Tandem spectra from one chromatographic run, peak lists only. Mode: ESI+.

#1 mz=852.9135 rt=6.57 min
366.287 1
380.370 4
398.330 24
399.363 5
560.308 6
561.368 2
666.022 1
706.396 100
707.421 49
708.383 13
729.554 1
814.247 1
816.183 1
833.138 2
835.329 2
850.458 4

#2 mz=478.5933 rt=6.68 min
225.125 2
240.009 2
263.167 2
279.148 4
360.097 3
372.845 2
380.290 100
381.284 32
382.268 3
392.985 2
398.286 55
399.266 16
400.160 4
401.278 3
405.153 5
407.144 3
414.198 2
418.140 3
422.171 3
423.250 6
433.193 3
434.071 2
441.205 12
442.231 4
444.253 6
445.172 2
448.061 2
449.154 3
452.652 2
454.113 2
458.024 2
459.192 38
460.207 22
461.190 15
462.094 4
462.335 2

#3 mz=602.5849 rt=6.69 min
339.898 15
366.268 19
380.181 11
380.354 15
382.251 10
385.109 10
398.334 88
399.318 41
400.380 11
411.004 11
412.147 10
440.191 13
441.175 11
441.477 23
496.063 12
532.161 11
533.008 14
542.317 100
543.267 22
544.335 16
546.244 10
556.015 14
556.342 10
557.327 12
563.031 12
564.121 12
565.176 45
567.079 13
567.523 15
569.090 13
583.002 21
583.331 11
584.031 39
584.349 14
585.156 36
586.181 11

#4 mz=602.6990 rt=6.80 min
326.978 18
329.009 45
380.260 22
398.305 73
475.156 36
477.082 25
487.168 18
525.104 50
526.109 19
529.101 24
533.117 43
542.339 100
543.304 19
544.149 22
553.209 20
555.254 31
556.124 28
557.301 23
559.330 25
561.018 29
563.061 21
565.211 61
565.999 22
567.140 24
568.236 53
573.711 22
574.166 25
583.002 57
583.229 42
583.834 27
584.068 54
584.287 22
584.879 21
585.205 27
586.180 57
586.322 18

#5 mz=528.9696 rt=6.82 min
252.902 6
275.033 4
287.057 5
341.196 4
355.177 7
367.057 7
367.257 7
368.319 7
397.261 5
411.254 4
413.218 7
416.196 6
423.257 5
423.991 4
439.179 9
441.176 100
442.030 8
442.227 9
443.155 6
444.375 6
456.073 7
457.240 30
458.179 4
482.163 5
486.482 7
487.015 4
492.075 8
494.091 6
498.148 5
509.198 36
509.948 6
510.346 17
511.234 19
512.310 26
513.221 11
516.147 5

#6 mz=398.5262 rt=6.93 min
114.934 17
115.085 10
128.939 42
130.022 57
131.021 21
142.021 34
147.178 42
154.991 36
157.160 94
162.052 16
170.084 25
171.062 92
173.083 15
175.082 11
183.083 10
185.070 24
186.116 31
194.989 15
195.181 30
199.084 34
226.136 80
238.084 16
252.970 55
253.196 100
254.200 66
278.146 36
285.179 55
312.054 77
327.094 22
327.346 82
356.428 59
379.084 44
380.283 51
382.365 28
383.079 93
383.315 30

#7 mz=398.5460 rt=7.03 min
119.045 12
121.096 13
126.154 47
129.070 24
131.096 13
141.029 16
143.057 17
145.059 22
147.070 32
153.062 23
157.109 72
158.038 13
159.070 39
164.061 12
171.127 21
173.115 12
197.161 33
199.102 21
211.101 31
238.277 12
253.140 82
254.151 14
269.084 14
327.281 100
328.196 13
354.182 12
363.108 17
368.103 87
370.119 21
379.271 25
380.177 36
381.079 14
382.263 54
383.238 42
384.296 13
396.318 90

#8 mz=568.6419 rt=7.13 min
227.285 1
281.118 100
282.083 18
283.198 2
287.210 1
434.229 1
525.276 56
526.267 22
527.388 4
549.237 2
550.385 1
551.183 3
552.193 1

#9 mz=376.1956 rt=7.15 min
105.109 14
112.079 13
129.981 31
149.129 35
156.025 16
157.110 23
161.065 71
171.081 13
173.058 13
174.010 68
175.121 19
182.067 26
187.168 32
198.013 16
201.057 13
203.140 75
204.108 39
211.180 12
229.144 32
237.166 25
250.987 15
290.116 69
300.092 28
314.159 33
315.187 21
318.051 23
330.154 77
331.105 21
340.161 75
341.203 25
346.171 35
356.152 29
357.050 32
357.220 13
358.145 100
359.183 60

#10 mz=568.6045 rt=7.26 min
189.109 4
265.089 6
281.147 97
282.090 24
345.178 4
353.170 8
372.234 4
412.668 5
437.404 7
440.117 4
478.093 5
491.123 5
500.026 4
502.242 4
505.073 5
505.241 5
509.255 100
510.274 17
521.030 4
523.071 7
524.222 6
525.268 41
525.411 7
526.274 28
527.272 4
531.109 10
534.180 5
535.212 5
540.074 4
546.511 5
549.257 24
549.828 5
550.088 19
550.433 7
551.173 31
552.208 11

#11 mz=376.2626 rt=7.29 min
130.047 28
156.108 19
161.114 52
174.006 22
186.050 13
187.078 17
197.025 12
201.149 16
203.190 24
211.091 13
251.111 18
261.023 13
274.173 18
286.191 19
290.096 38
290.953 13
300.192 14
301.185 14
312.313 11
312.959 12
316.053 12
324.171 16
329.058 27
330.189 44
331.162 20
339.039 11
340.161 74
344.086 30
346.298 12
356.180 42
357.122 55
357.278 14
358.135 100
359.171 92
362.132 14
365.428 17

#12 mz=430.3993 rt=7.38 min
180.032 32
181.020 3
273.077 100
274.074 12
275.065 1
412.284 2

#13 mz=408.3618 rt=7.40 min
123.033 2
133.140 2
137.053 1
140.035 18
145.088 8
147.099 4
149.049 5
158.060 10
159.038 2
173.095 9
177.023 2
187.153 8
191.056 7
191.998 2
203.057 2
205.116 8
206.191 3
215.119 11
216.122 1
233.086 100
234.139 19
250.279 2
251.090 70
252.173 8
268.334 2
268.782 3
269.025 1
269.330 3
362.070 1
372.167 9
373.216 4
389.254 9
389.804 33
390.120 88
391.148 19
392.320 2

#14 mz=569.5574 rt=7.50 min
353.142 10
354.226 1
355.134 2
439.184 2
491.238 1
509.260 100
510.235 35
511.248 7

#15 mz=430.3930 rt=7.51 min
146.991 3
180.010 21
183.074 2
222.959 2
233.178 3
235.928 2
236.184 2
243.116 2
253.279 2
256.242 2
263.062 2
269.086 2
271.154 2
273.110 100
274.114 11
283.085 2
291.119 2
297.188 4
299.222 2
321.072 3
327.084 3
332.209 2
370.260 2
371.997 2
373.066 2
375.160 2
377.291 5
385.065 6
388.053 3
393.275 3
395.213 3
411.249 28
412.282 37
413.275 21
414.070 4
417.900 3

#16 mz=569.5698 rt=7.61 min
353.137 11
354.170 2
355.114 1
439.166 1
508.265 3
509.254 100
510.268 25
511.298 5

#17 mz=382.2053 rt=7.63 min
164.107 18
171.045 9
183.022 14
198.005 13
209.078 22
219.991 12
227.134 30
231.213 14
235.171 26
236.943 12
238.169 11
241.964 10
243.067 10
245.241 15
255.081 16
269.203 20
271.168 11
283.182 19
295.901 12
297.126 16
306.987 15
321.282 10
325.275 12
334.024 9
335.033 11
336.146 16
338.027 11
339.103 64
348.277 18
352.323 10
362.079 14
363.256 100
364.175 33
364.411 12
373.022 10
380.181 10

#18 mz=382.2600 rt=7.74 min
155.013 6
161.050 7
181.134 8
198.053 7
201.085 6
209.170 9
216.990 28
220.903 7
224.991 6
235.023 6
240.115 6
241.986 8
251.070 13
253.164 20
255.069 8
256.179 8
264.179 7
267.191 11
281.971 9
308.296 6
321.137 11
323.053 6
325.178 6
334.091 7
335.194 20
337.022 23
338.268 6
339.079 11
345.361 9
347.049 10
349.247 14
362.190 45
363.189 100
364.107 32
372.031 6
380.398 6

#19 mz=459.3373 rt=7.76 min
205.058 4
245.091 5
271.146 5
277.180 61
278.196 11
281.173 4
285.228 6
299.195 7
301.060 4
305.102 5
317.117 9
327.075 6
341.146 5
342.168 6
353.248 8
359.178 4
377.234 4
388.202 9
389.347 5
393.230 4
398.115 5
405.239 20
406.198 5
411.163 6
413.243 9
415.217 8
422.215 7
423.221 35
424.132 13
426.142 8
427.212 6
439.291 7
440.257 14
441.221 100
442.233 43
443.176 23

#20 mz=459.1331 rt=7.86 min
227.201 7
245.140 7
247.147 5
265.128 8
277.189 9
281.144 5
307.162 5
319.150 8
353.105 9
359.190 11
360.155 20
361.198 6
367.189 5
371.122 5
379.259 7
385.109 5
387.186 7
395.220 7
396.244 6
399.153 6
403.208 20
404.183 7
405.251 11
411.077 5
421.210 19
422.271 10
423.260 22
424.295 12
426.281 6
427.169 7
428.259 6
429.064 7
439.249 63
440.256 26
441.248 100
442.232 32

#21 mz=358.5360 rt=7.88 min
112.058 2
130.072 4
142.000 3
144.060 2
161.082 3
170.072 8
173.950 5
187.230 4
199.022 4
203.058 2
211.207 5
217.992 5
221.835 2
229.084 2
251.113 3
253.166 2
274.081 2
281.138 3
285.166 3
286.149 5
290.111 18
291.100 3
292.100 3
311.121 3
313.054 2
314.116 5
316.042 3
316.214 2
322.149 19
330.148 25
331.167 5
339.154 6
340.145 100
341.194 14
342.171 14
348.178 2

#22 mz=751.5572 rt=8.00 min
211.271 2
228.053 3
241.085 2
253.084 6
288.115 4
293.116 2
305.178 3
314.147 5
340.154 100
340.877 2
341.265 27
358.151 14
359.225 4
374.053 2
374.741 5
375.756 8
376.200 10
376.713 1
377.358 8
377.807 2
378.429 5
379.085 3
390.457 1
399.084 2
422.397 5
534.928 2
551.709 2
595.522 5
640.647 9
668.889 1
729.465 5
731.001 3
732.086 1
733.841 1

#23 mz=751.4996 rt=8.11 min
218.991 2
237.241 2
251.115 3
281.159 3
285.204 3
292.166 23
293.070 5
294.960 2
296.274 2
300.196 3
310.198 6
311.184 5
312.168 3
330.218 4
340.125 53
341.195 12
358.145 100
358.712 5
359.085 19
359.680 3
374.088 6
376.104 4
377.717 3
378.387 3
380.242 2
673.147 2
707.325 2
714.860 5
715.158 5
716.252 5
718.241 2
732.386 3
732.620 4
733.269 4
734.410 3
734.929 2

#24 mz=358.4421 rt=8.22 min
153.121 6
169.111 5
170.053 21
171.068 14
174.047 6
186.158 13
196.011 5
203.234 4
211.125 3
238.057 4
247.116 4
253.197 8
258.959 3
269.111 4
271.232 4
284.299 3
285.153 3
288.160 5
290.071 4
292.127 26
295.116 4
296.138 5
297.046 4
311.080 4
312.134 13
314.138 21
316.081 7
317.140 4
322.043 6
322.251 3
325.985 6
330.160 24
339.122 8
340.138 100
341.170 12
342.183 7

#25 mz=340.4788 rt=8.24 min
130.023 21
139.147 6
154.977 9
159.129 10
199.185 17
200.103 8
211.105 100
212.202 10
227.077 7
229.134 17
249.014 13
251.173 24
253.113 15
255.024 10
261.134 14
266.117 7
275.991 8
277.132 14
278.102 8
279.116 23
280.049 9
281.105 11
282.059 10
292.157 27
294.162 9
295.105 20
296.108 8
298.159 7
304.103 8
305.124 21
310.137 56
311.143 14
312.113 9
322.137 55
323.120 32
324.127 11

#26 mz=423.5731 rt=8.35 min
143.121 5
165.085 9
201.112 5
215.121 5
223.127 7
225.098 11
226.156 6
231.009 7
243.075 7
261.178 14
265.084 5
267.124 5
275.162 6
279.314 5
283.056 7
295.140 6
297.067 6
299.199 6
323.230 6
325.186 12
339.158 17
351.065 7
359.246 8
363.196 7
365.214 8
377.264 10
378.310 10
379.316 11
387.211 19
389.353 7
393.188 5
395.223 9
404.302 16
405.226 100
406.214 18
407.200 32

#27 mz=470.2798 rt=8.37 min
159.095 5
171.076 4
175.087 18
209.082 4
211.062 4
239.018 16
248.013 6
250.111 4
283.243 5
293.207 3
294.056 4
301.162 4
314.092 100
315.050 17
332.070 5
333.105 5
363.263 5
380.109 12
381.153 6
382.195 13
383.262 5
389.227 4
396.179 21
397.093 4
398.138 5
400.106 6
407.272 13
411.151 4
429.104 4
434.185 10
435.305 9
450.275 7
451.218 16
452.190 48
453.233 17
454.212 14

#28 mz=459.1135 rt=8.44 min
219.161 3
227.178 3
301.235 3
315.158 5
317.159 3
323.183 3
333.126 3
351.171 4
355.116 3
357.151 4
365.966 5
367.093 3
369.196 8
371.203 5
375.263 3
377.275 3
386.199 5
387.166 4
393.255 3
395.289 3
401.068 3
403.179 13
405.194 5
411.076 3
413.196 6
421.269 25
422.286 8
423.293 20
424.283 5
425.264 3
426.283 44
427.266 15
439.246 100
440.263 48
441.237 59
442.263 23

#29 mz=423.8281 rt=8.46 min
197.046 6
223.010 15
225.038 5
227.181 6
251.092 7
265.147 8
277.095 15
281.173 12
289.225 7
297.108 7
299.161 6
303.094 5
307.221 5
309.173 5
327.072 7
335.160 9
337.228 8
345.184 7
349.184 5
353.140 10
365.234 7
369.133 29
370.115 5
377.242 12
378.292 6
379.186 10
387.235 11
390.249 6
393.217 8
394.298 7
395.259 13
396.332 6
404.237 15
405.245 100
406.230 31
407.257 22

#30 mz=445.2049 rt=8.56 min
175.135 3
245.085 1
303.124 1
323.168 1
332.137 1
333.221 1
341.164 2
342.160 6
343.176 2
359.303 1
360.184 12
361.182 4
368.204 12
369.198 4
386.172 100
387.158 20
397.260 2
407.299 4
408.287 2
409.244 2
422.145 3
423.226 1
425.277 15
426.244 6
427.259 8
428.085 3

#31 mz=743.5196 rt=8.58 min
365.035 10
393.082 7
394.085 7
395.058 17
483.213 7
495.198 6
507.191 6
509.207 12
511.189 8
513.227 13
525.151 6
535.237 8
537.149 8
539.159 48
540.201 11
541.132 11
551.138 17
552.175 8
565.225 6
567.162 12
568.152 5
569.150 59
570.186 18
581.071 6
620.197 10
621.253 10
633.303 5
683.252 14
684.366 9
695.372 14
711.431 15
713.296 100
714.325 49
715.348 9
725.328 18
726.189 8

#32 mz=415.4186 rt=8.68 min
117.111 4
118.022 1
119.103 100
120.118 13
127.038 8
133.073 13
134.020 3
144.860 2
151.069 3
199.072 1
247.042 11
251.012 4
257.053 1
259.067 6
276.925 7
277.107 2
278.049 2
279.030 2
289.215 2
295.018 32
296.080 6
315.241 1
316.176 1
318.119 2
324.309 4
355.170 3
383.179 4
386.147 15
386.867 2
387.182 1
391.147 1
394.803 2
396.334 2
396.660 2
397.108 19
398.260 1

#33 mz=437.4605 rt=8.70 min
161.083 46
165.163 7
169.112 7
187.105 17
199.024 7
201.093 12
213.272 9
217.147 14
225.022 6
229.117 11
241.087 16
243.206 10
251.147 8
263.044 8
274.034 6
299.085 8
303.078 100
304.083 36
306.074 10
320.039 7
335.206 9
337.209 12
342.116 6
375.161 6
379.116 6
381.172 12
393.394 16
394.240 6
400.182 10
409.267 10
410.210 7
417.711 6
418.237 8
419.243 40
420.175 24
433.716 17

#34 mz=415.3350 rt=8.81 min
117.059 5
119.075 100
120.094 7
133.092 17
171.011 4
231.179 4
246.934 4
247.168 4
251.163 3
252.142 3
254.040 4
257.179 3
259.041 4
269.150 5
276.165 4
277.032 11
278.034 3
279.017 8
286.188 4
294.084 4
295.102 18
310.194 5
315.096 7
324.303 4
326.334 4
329.001 3
370.395 6
379.242 5
386.234 3
390.742 4
395.248 16
396.047 8
397.166 24
398.012 5
398.303 6
399.208 4

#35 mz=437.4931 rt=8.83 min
161.091 100
162.120 6
171.115 3
189.069 3
237.134 2
261.049 3
277.110 8
294.962 2
296.060 3
298.193 3
299.217 4
303.042 11
304.080 3
309.154 2
313.147 5
323.073 3
325.100 3
337.155 2
352.096 3
355.079 3
356.210 2
361.070 2
361.943 2
372.038 3
375.299 2
379.054 3
380.158 4
390.086 2
392.150 3
393.196 4
401.260 3
418.184 8
419.151 11
420.142 13
421.281 8
423.275 2

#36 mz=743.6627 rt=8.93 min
365.134 4
391.080 5
393.071 5
394.080 6
395.102 13
407.097 5
446.209 9
483.265 5
495.192 6
509.156 10
511.154 6
513.193 8
535.208 6
537.230 5
539.166 47
540.149 11
541.069 5
551.144 15
553.228 8
555.145 6
567.146 12
568.190 5
569.182 67
570.189 17
572.478 7
581.174 9
683.320 14
684.333 6
695.334 13
696.271 7
713.288 100
714.351 53
715.301 8
723.224 5
725.330 27
726.350 18

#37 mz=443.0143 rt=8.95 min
231.224 4
259.182 4
261.064 3
275.083 3
301.157 5
302.258 3
313.150 3
315.145 5
317.189 4
329.149 3
335.177 6
337.225 4
339.114 5
341.185 5
343.170 4
355.121 5
371.099 3
377.229 4
379.268 3
386.164 3
387.178 3
389.268 5
394.216 7
395.265 13
396.245 4
397.297 4
405.308 11
406.285 5
407.228 18
408.269 4
415.198 5
420.165 4
423.240 50
424.284 29
425.273 100
426.279 24

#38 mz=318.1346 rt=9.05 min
102.120 3
120.157 9
121.041 2
135.098 1
177.058 1
229.164 1
235.294 1
252.294 3
254.231 1
265.188 5
266.234 2
270.256 4
272.321 2
282.255 66
283.211 9
299.071 1
300.257 100
301.250 17

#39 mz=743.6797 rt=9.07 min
365.050 7
367.099 6
391.113 6
394.083 9
395.152 8
483.284 9
509.136 8
510.230 5
511.139 8
513.127 6
521.233 5
537.268 6
538.202 6
539.168 34
540.151 9
541.289 9
551.172 18
552.186 7
553.227 10
555.191 6
565.170 5
567.237 22
569.161 49
570.210 18
581.171 6
683.300 17
695.317 7
696.344 6
711.339 14
713.328 100
714.296 36
715.305 10
723.355 7
724.206 8
725.347 31
726.269 17

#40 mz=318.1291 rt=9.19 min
131.018 12
132.896 5
162.116 7
177.991 6
188.093 4
193.116 4
197.085 8
199.047 6
201.928 8
207.089 5
215.053 4
216.990 5
219.866 7
240.006 9
245.125 5
252.208 6
254.201 9
255.053 7
259.147 8
264.299 7
265.220 12
270.197 20
271.177 7
272.064 6
272.281 17
281.109 16
282.276 76
283.284 17
289.902 4
297.053 5
298.201 18
299.199 19
300.232 100
301.082 16

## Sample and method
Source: Fungi
MS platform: amaZon X
Preparation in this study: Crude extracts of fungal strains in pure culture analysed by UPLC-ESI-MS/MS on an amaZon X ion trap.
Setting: root endosphere isolate
Material: crude extract of pure fungal culture
Method: UPLC-ESI-MS/MS, amaZon X
Study: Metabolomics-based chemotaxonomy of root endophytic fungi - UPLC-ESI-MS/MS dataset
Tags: Endophytes, Fungi
